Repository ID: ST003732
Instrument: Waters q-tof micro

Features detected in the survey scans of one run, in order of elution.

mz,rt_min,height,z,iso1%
139.123,0.89,5.9e2,-,-
576.414,0.90,1.1e3,-,-
410.300,0.90,5.7e2,-,-
256.300,0.90,9.4e2,-,-
317.115,0.90,6.2e2,-,-
393.307,0.90,1.3e3,-,-
532.392,0.90,1.0e3,-,-
688.494,0.90,6.4e2,-,-
279.160,0.91,8.8e2,-,-
533.388,0.91,4.6e2,-,-
532.375,0.91,5.8e2,-,-
664.468,0.91,5.6e2,-,-
644.458,0.92,5.0e2,-,-
350.252,0.92,5.9e2,-,-
231.248,0.92,4.6e2,-,-
513.423,0.93,9.2e2,-,-
133.086,0.93,5.6e2,-,-
283.180,0.93,4.6e2,-,-
452.398,0.93,6.8e2,-,-
279.158,0.93,6.0e2,-,-
488.360,0.93,5.9e2,-,-
451.357,0.93,5.4e2,-,-
600.427,0.93,6.1e2,-,-
688.512,0.94,5.3e2,-,-
409.281,0.94,1.1e3,-,-
374.323,0.94,6.2e2,-,-
601.464,0.94,5.0e2,-,-
195.123,0.95,7.7e2,-,-
139.121,0.95,4.9e2,-,-
167.153,0.95,7.3e2,-,-
513.437,0.96,5.5e2,-,-
329.312,0.96,1.1e3,-,-
338.336,0.96,6.9e2,-,-
268.267,0.97,1.2e3,-,-
326.378,0.97,8.0e2,-,-
146.980,0.97,5.3e2,-,-
181.084,0.97,5.1e2,-,-
614.479,0.97,4.5e2,-,-
468.383,0.97,6.8e2,-,-
125.988,0.97,6.7e2,-,-
185.082,0.97,5.5e2,-,-
600.462,0.97,5.3e2,-,-
333.335,0.98,1.0e3,-,-
167.156,0.98,9.8e2,-,-
426.213,0.98,5.3e2,-,-
268.262,0.99,6.7e2,-,-
230.251,0.99,5.2e2,-,-
329.160,0.99,7.3e2,-,-
273.093,1.00,5.3e2,-,-
475.295,1.00,5.0e2,-,-
491.289,1.01,9.0e2,-,-
339.350,1.02,5.0e2,-,-
329.314,1.03,4.9e2,-,-
309.202,1.03,6.2e2,-,-
102.134,1.03,9.1e2,-,-
139.120,1.03,7.3e2,-,-
245.171,1.03,5.7e2,-,-
332.331,1.04,7.5e2,-,-
526.436,1.04,7.2e2,-,-
287.220,1.04,5.5e2,-,-
454.279,1.05,7.5e2,-,-
364.343,1.05,7.4e2,-,-
398.222,1.06,4.6e2,-,-
266.172,1.07,6.1e2,-,-
864.620,1.07,5.5e2,-,-
84.959,1.07,5.7e2,-,-
350.256,1.07,5.5e2,-,-
408.371,1.08,1.0e3,1,39
556.435,1.08,4.8e2,-,-
347.315,1.08,1.2e3,-,-
435.368,1.09,1.2e3,-,-
731.135,1.09,5.3e2,-,-
585.471,1.09,8.8e2,-,-
480.419,1.09,5.3e2,-,-
226.179,1.09,4.9e2,-,-
526.427,1.09,4.7e2,-,-
716.542,1.09,4.6e2,-,-
672.524,1.10,1.1e3,-,-
776.571,1.10,9.4e2,-,-
103.956,1.10,8.8e2,-,-
524.448,1.10,6.8e2,-,-
354.240,1.10,6.8e2,-,-
339.345,1.10,5.7e2,-,-
453.389,1.10,5.4e2,-,-
185.119,1.10,4.7e2,-,-
716.552,1.10,6.0e2,-,-
125.986,1.10,5.8e2,-,-
457.347,1.10,5.4e2,-,-
710.214,1.10,4.9e2,-,-
702.545,1.10,4.6e2,-,-
453.399,1.10,6.2e2,-,-
133.086,1.11,6.5e2,-,-
688.545,1.11,8.1e2,-,-
733.548,1.11,5.8e2,-,-
286.339,1.11,5.4e2,-,-
512.423,1.11,4.6e2,-,-
258.278,1.12,7.5e2,-,-
301.138,1.12,6.9e2,-,-
283.173,1.12,4.8e2,-,-
658.516,1.12,1.0e3,-,-
